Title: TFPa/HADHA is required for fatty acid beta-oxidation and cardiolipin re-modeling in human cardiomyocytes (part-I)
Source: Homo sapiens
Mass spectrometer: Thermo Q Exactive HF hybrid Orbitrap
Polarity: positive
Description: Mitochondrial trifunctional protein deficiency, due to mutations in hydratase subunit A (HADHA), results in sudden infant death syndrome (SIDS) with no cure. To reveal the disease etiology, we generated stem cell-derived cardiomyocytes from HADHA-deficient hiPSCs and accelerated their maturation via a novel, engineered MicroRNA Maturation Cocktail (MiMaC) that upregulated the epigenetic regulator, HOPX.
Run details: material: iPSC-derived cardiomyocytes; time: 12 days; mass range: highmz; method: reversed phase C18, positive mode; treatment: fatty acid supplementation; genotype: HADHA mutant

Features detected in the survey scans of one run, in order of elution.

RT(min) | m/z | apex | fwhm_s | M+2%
2.46 | 1290.6367 | 5.3e5 | 2 | 29
2.46 | 1295.5912 | 5.2e5 | 2 | 29
2.46 | 1360.7146 | 1.5e5 | 2 | 36
2.46 | 1931.8937 | 1.4e5 | 2 | 74
2.46 | 1273.6095 | 1.3e5 | 2 | 28
2.46 | 1296.0926 | 6.4e4 | 2 | 8
2.46 | 1374.7295 | 5.6e4 | 2 | 34
2.46 | 1307.1289 | 5.3e4 | 2 | -
2.46 | 1613.7427 | 4.5e4 | 2 | -
3.41 | 1256.9067 | 4.8e4 | 2 | 27
3.42 | 1212.8803 | 6.2e4 | 2 | 26
3.58 | 1263.6009 | 1.7e5 | 1 | 29
3.84 | 1614.0228 | 4.5e4 | 2 | -
3.85 | 1633.9969 | 1.1e5 | 2 | 78
3.85 | 1655.9794 | 9.2e4 | 2 | 85
3.85 | 1612.0145 | 8.7e4 | 2 | -
3.85 | 1221.7112 | 4.5e4 | 2 | 27
3.90 | 1585.9958 | 6.7e4 | 2 | 104
3.90 | 1607.9766 | 6.2e4 | 2 | -
3.90 | 1564.0133 | 5.6e4 | 2 | -
3.90 | 1631.9773 | 4.1e4 | 2 | -
3.94 | 1213.6846 | 6.9e5 | 3 | 24
3.94 | 1271.6433 | 1.7e5 | 3 | -
3.94 | 1247.7283 | 9.0e4 | 3 | -
3.94 | 1329.6019 | 6.6e4 | 3 | 98
3.94 | 1274.6471 | 5.3e4 | 3 | 29
3.94 | 1207.6687 | 9.5e4 | 3 | 28
3.94 | 1214.1857 | 6.2e4 | 2 | -
3.95 | 1273.6451 | 1.1e5 | 3 | -
4.02 | 1540.8425 | 4.5e4 | 3 | -
4.03 | 1313.6037 | 9.6e4 | 2 | 87
4.03 | 1518.8595 | 6.8e4 | 3 | 37
4.03 | 1282.6672 | 4.3e4 | 4 | -
4.03 | 1214.6594 | 4.2e4 | 4 | 47
4.03 | 1255.6454 | 3.4e5 | 4 | 58
4.03 | 1226.6661 | 1.3e5 | 3 | -
4.03 | 1256.1464 | 7.5e4 | 3 | 72
4.03 | 1249.6273 | 7.3e4 | 4 | 77
4.03 | 1295.6575 | 6.3e4 | 4 | -
4.03 | 1814.5241 | 6.2e4 | 2 | 40
4.03 | 1595.9422 | 5.7e4 | 3 | -
4.04 | 1200.6968 | 1.1e5 | 4 | -
4.04 | 1586.4682 | 9.6e4 | 3 | -
4.04 | 1265.6743 | 8.2e4 | 4 | -
4.04 | 1815.0088 | 6.0e4 | 2 | 41
4.04 | 1606.9351 | 5.0e4 | 4 | -
4.04 | 1223.6561 | 4.8e4 | 3 | -
4.04 | 1317.6311 | 4.8e4 | 4 | -
4.04 | 1812.5278 | 4.4e4 | 2 | -
4.04 | 1574.4593 | 4.4e4 | 3 | -
4.04 | 1203.1651 | 6.4e4 | 3 | -
4.04 | 1620.4483 | 5.6e4 | 4 | -
4.04 | 1973.2422 | 5.2e4 | 1 | -
4.04 | 1206.1728 | 4.5e4 | 3 | -
4.04 | 1981.8213 | 4.5e4 | 2 | -
4.04 | 1791.5109 | 4.2e4 | 2 | -
4.05 | 1213.6572 | 7.5e4 | 4 | -
4.05 | 1575.2687 | 5.7e4 | 2 | -
4.05 | 1584.9534 | 5.4e4 | 3 | -
4.05 | 1937.8568 | 4.8e4 | 1 | -
4.05 | 1616.9376 | 4.6e4 | 3 | -
4.05 | 1982.1582 | 4.5e4 | 2 | -
4.05 | 1567.6044 | 4.4e4 | 2 | -
4.05 | 1589.5846 | 4.1e4 | 2 | -
4.05 | 1752.0632 | 3.3e5 | 2 | -
4.05 | 1763.0531 | 2.6e5 | 2 | -
4.05 | 1774.0438 | 1.8e5 | 3 | -
4.05 | 1207.6396 | 1.3e5 | 3 | 34
4.05 | 1608.4512 | 1.2e5 | 3 | 25
4.05 | 1596.9558 | 1.0e5 | 3 | -
4.05 | 1585.9682 | 8.3e4 | 3 | -
4.05 | 1945.1903 | 8.0e4 | 2 | -
4.05 | 1771.0380 | 6.8e4 | 2 | -
4.05 | 1782.0268 | 6.5e4 | 3 | -
4.05 | 1760.0476 | 5.6e4 | 2 | -
4.05 | 1944.8495 | 5.6e4 | 2 | -
4.05 | 1749.5581 | 5.5e4 | 2 | -
4.05 | 1567.9374 | 5.5e4 | 2 | -
4.05 | 1966.8385 | 5.4e4 | 2 | -
4.05 | 1568.2716 | 5.2e4 | 2 | -
4.05 | 1779.0170 | 5.1e4 | 2 | -
4.05 | 1951.8421 | 4.9e4 | 2 | -
4.05 | 1575.9454 | 4.9e4 | 2 | -
4.05 | 1972.2108 | 4.7e4 | 2 | -
4.05 | 1974.4977 | 4.7e4 | 2 | -
4.05 | 1959.1749 | 4.6e4 | 2 | -
4.05 | 1598.9719 | 4.4e4 | 3 | -
4.05 | 1741.0746 | 1.9e5 | 2 | -
4.05 | 1785.0341 | 1.3e5 | 3 | -
4.05 | 1959.5080 | 7.3e4 | 2 | -
4.05 | 1952.5134 | 7.2e4 | 2 | -
4.05 | 1206.6347 | 7.1e4 | 3 | -
4.05 | 1496.0676 | 6.8e4 | 2 | -
4.05 | 1730.0845 | 6.8e4 | 2 | -
4.05 | 1959.8410 | 6.6e4 | 2 | -
4.05 | 1945.5236 | 6.3e4 | 2 | -
4.05 | 1952.1746 | 6.2e4 | 2 | -
4.05 | 1967.1715 | 6.2e4 | 2 | -
4.05 | 1494.0527 | 6.1e4 | 2 | -
4.05 | 1240.8262 | 5.6e4 | 3 | -
